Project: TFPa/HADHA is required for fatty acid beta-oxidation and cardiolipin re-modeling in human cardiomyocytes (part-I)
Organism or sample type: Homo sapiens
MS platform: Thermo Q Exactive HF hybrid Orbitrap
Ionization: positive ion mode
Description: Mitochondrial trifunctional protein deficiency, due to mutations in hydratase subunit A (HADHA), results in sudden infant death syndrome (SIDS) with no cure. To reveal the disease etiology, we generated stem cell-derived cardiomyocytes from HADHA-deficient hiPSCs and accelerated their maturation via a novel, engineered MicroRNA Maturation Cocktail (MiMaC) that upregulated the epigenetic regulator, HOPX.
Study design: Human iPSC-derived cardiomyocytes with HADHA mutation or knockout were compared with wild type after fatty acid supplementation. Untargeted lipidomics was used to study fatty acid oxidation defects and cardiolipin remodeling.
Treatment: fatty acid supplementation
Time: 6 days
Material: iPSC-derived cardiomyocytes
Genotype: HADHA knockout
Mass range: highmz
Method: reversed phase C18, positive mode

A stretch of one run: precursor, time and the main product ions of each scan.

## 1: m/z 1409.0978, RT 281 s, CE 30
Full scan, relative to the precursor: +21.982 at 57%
184.073 = 1000, 86.097 = 110, 125.000 = 55, 706.535 = 53, 703.577 = 52, 1409.116 = 37, 304.203 = 29, 889.597 = 10

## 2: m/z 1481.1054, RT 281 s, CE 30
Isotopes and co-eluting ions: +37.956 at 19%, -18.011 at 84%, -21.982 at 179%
184.073 = 1000, 304.202 = 385, 86.097 = 372, 726.562 = 346, 543.493 = 308, 725.552 = 308, 542.490 = 300, 666.483 = 281,
779.535 = 151, 146.982 = 145, 667.487 = 116, 595.465 = 115, 720.464 = 104, 1188.970 = 102, 792.705 = 97, 939.904 = 96,
500.076 = 95, 1244.181 = 93, 711.655 = 87, 294.877 = 78, 561.194 = 77, 228.735 = 75

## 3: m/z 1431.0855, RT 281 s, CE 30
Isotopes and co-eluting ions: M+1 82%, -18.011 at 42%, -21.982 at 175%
542.491 = 1000, 725.556 = 970, 146.982 = 727, 666.483 = 609, 728.520 = 503, 86.097 = 472, 304.213 = 245, 545.454 = 198,
669.448 = 123, 1431.096 = 108, 600.817 = 67, 523.476 = 66

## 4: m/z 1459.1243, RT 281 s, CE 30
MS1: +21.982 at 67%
184.073 = 1000, 86.096 = 111, 703.569 = 72, 756.547 = 69, 304.195 = 64, 146.982 = 35, 711.599 = 20, 121.020 = 20,
104.107 = 19, 711.821 = 18

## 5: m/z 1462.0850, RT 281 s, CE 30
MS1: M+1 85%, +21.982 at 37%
184.073 = 1000, 756.553 = 94, 706.541 = 92, 86.096 = 87, 1462.073 = 56, 124.999 = 49, 304.207 = 35, 712.081 = 11,
198.089 = 11, 104.107 = 10

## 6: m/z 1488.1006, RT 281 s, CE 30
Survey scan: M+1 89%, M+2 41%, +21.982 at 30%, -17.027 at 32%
184.073 = 1000, 782.569 = 127, 706.536 = 105, 86.096 = 104, 1488.099 = 66, 125.000 = 54, 304.201 = 20, 104.107 = 12,
198.089 = 11

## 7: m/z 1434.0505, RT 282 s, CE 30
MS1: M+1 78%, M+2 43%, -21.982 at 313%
728.520 = 1000, 146.982 = 649, 545.454 = 318, 669.446 = 292, 86.096 = 270, 523.471 = 197, 1434.045 = 159, 304.229 = 34,
184.074 = 27, 198.088 = 26, 109.101 = 24, 304.189 = 24, 80.944 = 23, 71.085 = 21, 81.070 = 20, 720.558 = 19,
95.086 = 16, 71.073 = 16, 123.117 = 14, 82.023 = 12, 210.944 = 12, 441.236 = 12

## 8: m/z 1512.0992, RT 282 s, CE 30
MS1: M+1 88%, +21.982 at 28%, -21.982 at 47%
184.073 = 1000, 86.097 = 120, 706.544 = 76, 806.569 = 71, 125.000 = 57, 1512.098 = 39, 146.982 = 27, 304.227 = 23,
198.090 = 14, 756.553 = 10, 545.456 = 10

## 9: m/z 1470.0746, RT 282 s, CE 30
184.073 = 1000, 86.096 = 118, 706.535 = 117, 764.556 = 48, 125.000 = 45, 304.202 = 31, 1470.076 = 15, 146.981 = 15,
71.073 = 10

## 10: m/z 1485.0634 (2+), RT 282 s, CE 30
184.074 = 1000, 146.982 = 553, 728.521 = 369, 86.096 = 315, 304.212 = 277, 729.526 = 231, 779.539 = 196, 778.536 = 179,
545.451 = 84, 596.473 = 73, 595.466 = 71, 711.934 = 66, 986.085 = 60, 149.598 = 50, 505.732 = 50, 91.242 = 46,
70.078 = 46, 115.656 = 45

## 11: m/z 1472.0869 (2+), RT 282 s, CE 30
184.073 = 1000, 1472.100 = 167, 185.077 = 124, 86.096 = 123, 707.543 = 111, 304.221 = 99, 728.516 = 52, 706.537 = 45,
146.981 = 41, 708.541 = 38, 766.567 = 32, 2701.553 = 28, 765.566 = 28, 489.314 = 25, 1057.512 = 25, 203.770 = 23,
80.295 = 22, 93.382 = 20

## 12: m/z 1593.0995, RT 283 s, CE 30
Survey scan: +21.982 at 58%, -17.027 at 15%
184.073 = 1000, 304.213 = 456, 712.581 = 106, 86.096 = 101, 73.948 = 99, 146.983 = 94, 332.025 = 77, 106.406 = 65,
307.513 = 64, 437.950 = 64, 314.600 = 64, 75.643 = 63, 327.182 = 59, 80.382 = 57

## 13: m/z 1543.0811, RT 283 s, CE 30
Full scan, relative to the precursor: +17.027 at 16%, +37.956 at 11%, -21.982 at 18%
184.073 = 1000, 706.528 = 275, 304.222 = 125, 146.982 = 65, 86.097 = 61, 728.521 = 55, 769.435 = 43, 149.246 = 39,
84.183 = 36, 501.813 = 36, 140.577 = 33, 140.846 = 32

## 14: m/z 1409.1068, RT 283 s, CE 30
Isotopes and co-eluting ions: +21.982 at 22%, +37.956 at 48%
184.073 = 1000, 706.536 = 104, 703.574 = 103, 86.096 = 65, 304.195 = 50, 1409.086 = 49, 125.000 = 22, 780.833 = 16,
104.107 = 15, 889.584 = 13, 1087.723 = 12, 382.803 = 11, 618.557 = 11, 180.054 = 11, 945.188 = 11, 487.381 = 10

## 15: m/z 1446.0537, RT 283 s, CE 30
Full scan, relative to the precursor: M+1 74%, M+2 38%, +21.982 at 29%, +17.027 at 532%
184.073 = 1000, 706.538 = 193, 304.219 = 153, 86.096 = 128, 728.526 = 37, 850.033 = 29, 146.982 = 29

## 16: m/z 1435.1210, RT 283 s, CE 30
184.073 = 1000, 86.096 = 135, 146.982 = 132, 728.521 = 121, 706.536 = 80, 729.525 = 76, 125.000 = 52, 545.454 = 44,
669.443 = 35, 546.458 = 31, 198.089 = 25, 523.473 = 24, 670.442 = 22, 304.195 = 21, 71.073 = 20, 104.107 = 18,
711.756 = 11, 524.475 = 11

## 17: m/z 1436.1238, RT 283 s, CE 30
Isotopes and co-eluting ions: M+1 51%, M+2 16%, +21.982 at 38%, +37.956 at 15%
184.073 = 1000, 86.097 = 138, 185.077 = 67, 125.000 = 59, 1436.115 = 57, 706.538 = 54, 146.982 = 44, 707.541 = 36,
729.542 = 27, 728.518 = 22, 730.532 = 19, 104.107 = 18, 304.193 = 13

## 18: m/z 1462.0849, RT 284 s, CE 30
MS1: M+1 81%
184.073 = 1000, 86.096 = 114, 756.551 = 87, 706.537 = 82, 1462.081 = 55, 125.000 = 44, 304.206 = 23, 104.107 = 15,
198.090 = 14, 71.073 = 14

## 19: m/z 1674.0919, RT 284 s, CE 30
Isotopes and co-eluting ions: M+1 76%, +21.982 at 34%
577.519 = 1000, 652.536 = 606, 651.535 = 594, 95.086 = 198, 81.070 = 162, 304.206 = 125, 83.085 = 105, 109.101 = 96,
97.101 = 96, 71.085 = 89, 79.054 = 84, 85.101 = 84, 146.982 = 49, 91.054 = 48, 93.070 = 44, 131.086 = 43,
107.085 = 43, 119.085 = 40, 341.303 = 37, 121.101 = 36, 105.070 = 32, 111.117 = 31

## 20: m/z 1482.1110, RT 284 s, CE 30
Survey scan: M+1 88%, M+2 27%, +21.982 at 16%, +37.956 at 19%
184.073 = 1000, 86.096 = 133, 706.536 = 74, 125.000 = 69, 776.568 = 46, 1482.104 = 26, 304.228 = 24, 304.191 = 22,
710.837 = 19, 104.107 = 16, 591.040 = 14, 1328.410 = 14, 1363.400 = 14, 880.879 = 14, 311.895 = 14, 150.092 = 11,
71.073 = 11, 150.969 = 11, 465.168 = 11

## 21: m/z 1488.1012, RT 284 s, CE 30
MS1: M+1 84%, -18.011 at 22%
184.073 = 1000, 782.567 = 139, 706.540 = 137, 86.096 = 111, 1488.097 = 92, 304.217 = 71, 125.000 = 49, 198.091 = 15,
844.641 = 14, 378.014 = 13, 1237.951 = 12, 78.950 = 11

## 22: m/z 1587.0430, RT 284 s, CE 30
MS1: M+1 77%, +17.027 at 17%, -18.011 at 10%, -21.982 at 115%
146.982 = 1000, 728.521 = 985, 304.195 = 818, 545.451 = 320, 713.859 = 266, 304.239 = 257, 86.097 = 228, 301.030 = 178,
140.089 = 170, 83.746 = 165, 99.695 = 158, 299.380 = 156, 247.599 = 153, 165.034 = 151, 156.128 = 150, 462.784 = 149,
191.936 = 149, 73.111 = 135

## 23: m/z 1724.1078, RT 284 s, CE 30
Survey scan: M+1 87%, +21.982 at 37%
651.534 = 1000, 652.539 = 936, 577.522 = 835, 627.533 = 725, 95.085 = 298, 81.070 = 256, 339.290 = 208, 304.190 = 207,
304.233 = 113, 93.070 = 108, 121.101 = 104, 71.086 = 98, 135.117 = 96, 83.085 = 94, 79.055 = 91, 109.101 = 91,
107.086 = 89, 131.086 = 80, 91.054 = 80, 85.101 = 79, 146.981 = 74, 97.101 = 74

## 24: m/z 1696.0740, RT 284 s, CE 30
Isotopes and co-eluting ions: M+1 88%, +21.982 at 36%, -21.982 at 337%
283.019 = 1000, 859.529 = 516, 207.999 = 190, 577.522 = 125, 81.070 = 60, 674.522 = 53, 203.052 = 32, 304.229 = 31,
146.982 = 30, 120.966 = 29, 858.522 = 29, 304.189 = 29, 673.515 = 29, 184.074 = 26, 95.085 = 26, 283.046 = 21,
265.007 = 20, 109.101 = 20, 710.842 = 17, 91.767 = 17, 83.086 = 16, 198.191 = 16

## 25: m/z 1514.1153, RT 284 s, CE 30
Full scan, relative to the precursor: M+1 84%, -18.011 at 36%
184.073 = 1000, 86.097 = 116, 706.536 = 82, 808.589 = 82, 304.189 = 35, 124.999 = 23, 304.231 = 23, 713.700 = 15,
198.089 = 14, 185.078 = 12, 439.795 = 12, 86.857 = 11, 235.212 = 10, 93.569 = 10, 136.161 = 10, 123.769 = 10

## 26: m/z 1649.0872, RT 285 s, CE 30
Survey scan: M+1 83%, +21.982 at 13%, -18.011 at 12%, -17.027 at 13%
627.535 = 1000, 304.219 = 352, 652.530 = 130, 1160.521 = 112, 95.085 = 109, 114.787 = 73, 347.600 = 73, 83.085 = 72,
133.102 = 72, 696.233 = 71, 204.843 = 70, 81.070 = 68

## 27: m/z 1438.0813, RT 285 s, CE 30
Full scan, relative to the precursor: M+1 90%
184.073 = 1000, 706.539 = 81, 86.096 = 81, 732.556 = 71, 1438.066 = 47, 125.000 = 38, 304.229 = 29, 304.189 = 20,
713.848 = 17, 104.107 = 16, 198.088 = 14, 134.905 = 11, 322.792 = 10, 185.077 = 10

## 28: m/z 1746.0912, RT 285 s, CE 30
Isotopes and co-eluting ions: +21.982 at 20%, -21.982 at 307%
283.019 = 1000, 909.544 = 385, 859.533 = 293, 304.203 = 217, 649.514 = 94, 194.083 = 56, 207.998 = 53, 496.777 = 52,
151.721 = 50, 627.521 = 49, 1543.139 = 47, 203.054 = 46, 301.169 = 44, 156.867 = 43

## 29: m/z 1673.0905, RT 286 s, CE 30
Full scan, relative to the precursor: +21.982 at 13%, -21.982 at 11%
651.535 = 1000, 652.537 = 998, 577.519 = 668, 81.070 = 245, 95.085 = 186, 109.101 = 140, 91.054 = 131, 71.086 = 124,
79.054 = 114, 85.101 = 108, 93.070 = 94, 601.517 = 87, 83.085 = 86, 341.306 = 84, 117.070 = 74, 304.193 = 56,
131.085 = 47, 97.101 = 47, 602.519 = 44, 121.102 = 40, 111.117 = 39, 157.101 = 36

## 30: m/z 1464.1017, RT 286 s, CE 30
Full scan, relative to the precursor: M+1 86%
184.073 = 1000, 732.552 = 115, 86.096 = 96, 125.000 = 44, 1464.084 = 37, 304.199 = 13

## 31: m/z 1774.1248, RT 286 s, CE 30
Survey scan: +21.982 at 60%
627.534 = 1000, 341.305 = 464, 95.085 = 139, 81.070 = 114, 91.054 = 109, 119.085 = 105, 71.085 = 86, 203.180 = 81,
109.101 = 80, 79.054 = 75, 85.101 = 70, 105.070 = 68, 93.070 = 57, 97.101 = 52, 123.117 = 49, 133.101 = 44,
269.227 = 42, 83.085 = 41, 283.018 = 26, 147.117 = 26, 107.085 = 26, 395.316 = 25

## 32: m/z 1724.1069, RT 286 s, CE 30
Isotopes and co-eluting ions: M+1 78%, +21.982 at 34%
651.534 = 1000, 652.538 = 895, 577.519 = 702, 627.534 = 457, 95.086 = 367, 341.305 = 315, 81.070 = 305, 91.054 = 237,
79.054 = 213, 71.086 = 204, 85.101 = 194, 109.101 = 165, 83.086 = 162, 93.070 = 161, 119.086 = 147, 304.228 = 106,
121.101 = 106, 131.086 = 103, 97.101 = 103, 105.070 = 101, 117.070 = 98, 123.117 = 86

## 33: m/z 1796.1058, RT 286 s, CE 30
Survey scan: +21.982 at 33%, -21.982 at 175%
283.019 = 1000, 909.545 = 365, 910.549 = 350, 649.515 = 156, 650.517 = 115, 284.022 = 66, 341.305 = 55, 203.053 = 49,
304.219 = 46, 628.535 = 46, 627.530 = 45, 265.009 = 39, 282.989 = 22, 95.086 = 19, 79.054 = 17, 81.070 = 15,
713.368 = 15, 443.255 = 13, 71.086 = 13, 286.987 = 12, 85.101 = 11, 1012.408 = 11

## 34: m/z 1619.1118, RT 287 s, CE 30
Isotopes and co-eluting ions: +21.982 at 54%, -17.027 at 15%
184.073 = 1000, 732.554 = 174, 86.096 = 80, 304.205 = 80, 125.000 = 38, 710.837 = 28, 207.040 = 20, 615.150 = 19,
192.096 = 16

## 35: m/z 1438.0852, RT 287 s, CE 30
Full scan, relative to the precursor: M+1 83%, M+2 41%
184.073 = 1000, 86.097 = 127, 732.558 = 113, 304.219 = 83, 706.532 = 79, 1438.064 = 68, 125.000 = 31, 476.098 = 15,
487.912 = 15, 138.844 = 14, 372.016 = 14

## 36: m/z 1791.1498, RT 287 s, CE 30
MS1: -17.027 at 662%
627.534 = 1000, 628.538 = 722, 341.305 = 604, 95.085 = 193, 81.070 = 163, 342.309 = 163, 91.054 = 142, 119.085 = 106,
105.069 = 104, 79.054 = 95, 71.085 = 88, 203.179 = 88, 85.101 = 74, 304.193 = 58, 93.070 = 43, 109.101 = 43,
133.101 = 41, 131.086 = 37, 83.085 = 34, 97.101 = 32, 117.070 = 31, 712.354 = 28

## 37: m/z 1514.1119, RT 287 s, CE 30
184.073 = 1000, 86.096 = 107, 782.569 = 82, 732.556 = 75, 125.000 = 67, 1514.097 = 39, 304.227 = 23, 198.089 = 13,
627.527 = 12

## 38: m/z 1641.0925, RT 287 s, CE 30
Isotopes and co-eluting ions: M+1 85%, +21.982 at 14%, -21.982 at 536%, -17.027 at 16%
754.539 = 1000, 146.982 = 800, 755.538 = 718, 304.219 = 540, 695.460 = 330, 713.887 = 171, 571.472 = 146, 696.457 = 132,
86.096 = 123, 572.476 = 108, 184.074 = 102, 549.489 = 97, 361.422 = 94, 518.133 = 93, 101.541 = 79, 85.276 = 75,
172.244 = 72

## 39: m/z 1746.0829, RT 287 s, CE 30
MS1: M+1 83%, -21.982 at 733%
283.019 = 1000, 184.074 = 691, 304.193 = 555, 909.543 = 552, 207.998 = 429, 713.841 = 215, 859.537 = 175, 649.511 = 155,
613.494 = 145, 282.988 = 134, 1635.420 = 134, 713.966 = 131, 1645.988 = 123, 606.658 = 122, 995.775 = 118, 857.392 = 114,
75.598 = 108, 595.657 = 106, 111.693 = 104, 690.665 = 102, 75.296 = 99

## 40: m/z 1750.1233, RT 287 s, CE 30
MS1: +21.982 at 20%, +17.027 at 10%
603.534 = 1000, 604.538 = 656, 627.535 = 591, 628.536 = 545, 341.304 = 336, 95.085 = 280, 81.070 = 279, 304.213 = 243,
109.101 = 141, 97.102 = 107, 712.659 = 81, 83.086 = 80, 135.117 = 67, 93.070 = 64, 121.101 = 62, 342.306 = 59,
71.086 = 56, 79.054 = 56, 91.054 = 53, 265.252 = 47, 119.085 = 46, 167.881 = 45

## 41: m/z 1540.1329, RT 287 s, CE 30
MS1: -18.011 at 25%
184.074 = 1000, 86.096 = 117, 304.199 = 100, 808.573 = 53, 809.575 = 51, 732.551 = 37, 733.547 = 34, 304.233 = 29,
355.468 = 27, 349.790 = 26, 327.596 = 26, 77.980 = 24, 269.241 = 23, 118.275 = 23

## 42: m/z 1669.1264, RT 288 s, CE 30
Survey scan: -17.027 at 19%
184.073 = 1000, 783.574 = 94, 782.571 = 90, 86.096 = 81, 185.076 = 49, 125.000 = 47, 304.225 = 28

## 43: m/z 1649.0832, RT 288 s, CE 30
577.519 = 1000, 304.200 = 216, 95.086 = 87, 81.070 = 72, 712.896 = 62, 621.824 = 50, 862.136 = 48, 83.085 = 46,
236.581 = 45, 1229.524 = 45, 79.348 = 42, 77.582 = 38

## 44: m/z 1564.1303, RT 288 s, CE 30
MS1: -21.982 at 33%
184.073 = 1000, 782.569 = 213, 86.096 = 115, 125.000 = 55, 1564.141 = 52, 304.208 = 16, 104.107 = 13, 198.089 = 13,
796.582 = 13, 98.984 = 12, 71.073 = 12

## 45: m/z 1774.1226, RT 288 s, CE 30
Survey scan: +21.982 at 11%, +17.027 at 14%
627.535 = 1000, 628.538 = 776, 341.305 = 602, 95.086 = 198, 91.054 = 180, 342.308 = 174, 81.070 = 164, 119.086 = 126,
71.086 = 115, 105.070 = 110, 85.101 = 104, 109.101 = 98, 79.054 = 95, 93.070 = 89, 203.180 = 89, 133.101 = 81,
83.086 = 70, 97.101 = 64, 131.086 = 50, 107.086 = 45, 121.101 = 45, 123.117 = 43

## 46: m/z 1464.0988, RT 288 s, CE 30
184.073 = 1000, 732.554 = 224, 86.096 = 107, 1464.096 = 77, 125.000 = 46, 198.089 = 14, 746.572 = 12, 104.107 = 12,
98.984 = 11, 304.210 = 11, 71.073 = 10

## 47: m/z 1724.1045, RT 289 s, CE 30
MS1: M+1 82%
651.535 = 1000, 652.539 = 772, 577.520 = 600, 627.532 = 393, 304.210 = 248, 95.085 = 184, 341.305 = 175, 81.070 = 160,
91.054 = 152, 79.054 = 124, 105.070 = 65, 71.086 = 60, 83.085 = 60, 93.070 = 58, 109.101 = 58, 131.085 = 49,
713.852 = 46, 651.419 = 42, 1183.926 = 41, 97.101 = 39, 201.279 = 39, 137.562 = 38

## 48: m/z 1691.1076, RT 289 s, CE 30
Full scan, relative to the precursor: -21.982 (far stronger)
804.555 = 1000, 805.555 = 861, 146.982 = 739, 621.486 = 647, 622.488 = 521, 304.218 = 408, 86.096 = 394, 745.475 = 322,
746.483 = 285, 713.097 = 140, 343.880 = 93, 184.073 = 90, 581.080 = 80, 695.905 = 75, 880.476 = 72, 313.276 = 71,
665.795 = 70, 270.198 = 65, 168.552 = 65, 330.397 = 64, 246.827 = 64, 135.003 = 63

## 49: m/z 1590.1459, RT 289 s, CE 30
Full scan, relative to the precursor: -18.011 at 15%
184.073 = 1000, 86.096 = 105, 782.562 = 54, 783.573 = 49, 808.582 = 49, 185.077 = 48, 809.579 = 44, 304.228 = 32,
125.000 = 26, 304.188 = 21, 152.542 = 14, 198.089 = 14, 710.755 = 13, 387.031 = 13, 298.029 = 13, 126.782 = 12,
116.210 = 12, 319.436 = 11, 80.123 = 11, 165.471 = 11, 114.597 = 10, 82.940 = 10

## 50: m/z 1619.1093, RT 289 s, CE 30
184.073 = 1000, 732.554 = 134, 86.096 = 71, 124.999 = 44, 304.194 = 22, 304.234 = 11, 713.930 = 10

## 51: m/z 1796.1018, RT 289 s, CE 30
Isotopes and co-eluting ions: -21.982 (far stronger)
283.019 = 1000, 909.544 = 545, 910.549 = 483, 650.521 = 179, 649.523 = 136, 304.206 = 83, 284.021 = 72, 203.052 = 33,
628.536 = 31, 712.204 = 30, 265.010 = 26, 341.305 = 26, 627.535 = 25, 227.237 = 20, 133.891 = 19, 1224.392 = 18,
369.528 = 18, 95.085 = 17, 551.243 = 16, 1026.639 = 16, 109.101 = 16, 138.420 = 15

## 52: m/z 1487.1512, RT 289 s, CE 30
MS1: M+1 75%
184.073 = 1000, 86.096 = 113, 782.570 = 97, 705.588 = 56, 125.000 = 52, 304.199 = 40, 104.107 = 29, 713.655 = 14,
965.625 = 12

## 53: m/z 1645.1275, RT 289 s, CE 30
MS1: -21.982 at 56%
184.073 = 1000, 304.229 = 135, 304.189 = 109, 710.795 = 78, 392.368 = 77, 324.374 = 73, 358.631 = 68, 172.003 = 65,
197.645 = 64, 124.788 = 64, 88.931 = 61, 334.432 = 59, 95.327 = 55, 73.458 = 51

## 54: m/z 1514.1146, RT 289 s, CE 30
184.073 = 1000, 782.569 = 140, 732.554 = 138, 86.096 = 104, 1514.115 = 67, 125.000 = 54, 104.107 = 17, 198.089 = 13

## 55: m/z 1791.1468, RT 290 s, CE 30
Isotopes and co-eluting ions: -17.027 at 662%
627.535 = 1000, 628.538 = 766, 341.305 = 420, 95.086 = 161, 342.310 = 122, 81.070 = 120, 91.054 = 109, 71.086 = 100,
109.101 = 86, 119.086 = 86, 93.070 = 82, 133.101 = 73, 203.179 = 72, 105.070 = 68, 79.054 = 64, 97.101 = 64,
85.101 = 60, 304.227 = 48, 131.085 = 45, 83.086 = 33, 121.101 = 28, 123.117 = 21

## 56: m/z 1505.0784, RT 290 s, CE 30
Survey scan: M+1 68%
184.073 = 1000, 782.569 = 164, 783.568 = 109, 304.212 = 94, 86.097 = 89, 125.000 = 29, 185.077 = 27, 712.617 = 24,
236.736 = 18, 294.614 = 16, 247.468 = 15, 1351.625 = 15, 245.348 = 15, 90.573 = 15, 165.785 = 14, 234.670 = 14

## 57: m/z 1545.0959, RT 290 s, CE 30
184.073 = 1000, 782.565 = 143, 783.567 = 115, 304.196 = 111, 185.077 = 78, 86.096 = 55, 125.000 = 50, 710.764 = 36,
426.784 = 28, 828.078 = 25, 86.231 = 24, 87.575 = 24, 74.975 = 23, 112.104 = 22

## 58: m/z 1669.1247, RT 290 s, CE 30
184.073 = 1000, 782.569 = 197, 86.096 = 87, 125.000 = 43

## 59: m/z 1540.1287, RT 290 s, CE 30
184.073 = 1000, 86.096 = 112, 782.569 = 69, 125.000 = 66, 758.569 = 63, 1540.130 = 33, 808.579 = 17, 104.107 = 17,
732.550 = 14, 71.073 = 13, 304.221 = 10

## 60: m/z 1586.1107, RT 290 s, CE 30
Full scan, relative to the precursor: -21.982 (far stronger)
804.552 = 1000, 805.556 = 858, 621.485 = 604, 146.982 = 481, 622.490 = 381, 86.096 = 364, 745.480 = 280, 746.486 = 276,
304.197 = 203, 313.273 = 64, 797.581 = 52, 713.774 = 51, 1340.369 = 48, 437.332 = 48, 108.433 = 46, 198.088 = 42,
268.637 = 40, 462.741 = 38, 1082.669 = 38, 170.692 = 37, 677.694 = 36, 78.838 = 36
